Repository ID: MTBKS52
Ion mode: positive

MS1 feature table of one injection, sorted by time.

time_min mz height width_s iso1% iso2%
9.27 117.930 5.1e0 7 - -
9.28 178.993 3.0e0 4 - -
9.30 201.007 8.7e0 5 - -
9.30 142.972 8.1e0 3 - -
9.30 149.956 5.6e0 6 - -
9.33 111.983 2.5e1 10 - -
9.33 303.903 1.0e1 4 - -
9.34 112.517 1.1e1 9 - -
9.34 102.030 5.2e0 6 - -
9.35 125.967 5.1e0 5 - -
9.35 245.884 4.1e0 3 - -
9.38 241.882 2.4e1 4 - -
9.38 137.988 7.1e0 4 - -
9.38 138.985 5.1e0 3 - -
9.38 100.961 3.0e0 3 - -
9.39 100.009 5.1e0 7 - -
9.39 111.650 2.0e0 4 - -
9.39 184.985 2.5e1 10 - -
9.39 117.939 1.2e1 5 - -
9.40 156.984 1.6e1 5 - -
9.40 171.150 6.1e0 5 - -
9.41 153.980 8.1e0 6 - -
9.41 199.989 8.1e0 6 - -
9.41 137.967 5.2e0 3 - -
9.44 100.509 2.7e1 19 - -
9.44 109.522 3.0e0 5 - -
9.44 102.136 3.0e0 4 - -
9.45 182.987 1.8e1 7 - -
9.45 147.978 3.0e0 3 - -
9.45 154.995 1.7e1 4 - -
9.47 113.016 1.6e1 7 - -
9.48 140.994 1.2e1 4 - -
9.48 148.967 4.1e0 4 - -
9.48 245.890 3.0e0 5 - -
9.49 100.958 3.0e0 3 - -
9.49 149.031 3.0e0 4 - -
9.50 143.962 1.6e1 4 - -
9.50 274.859 5.1e0 6 - -
9.50 112.517 8.8e0 5 - -
9.50 127.975 6.1e0 4 - -
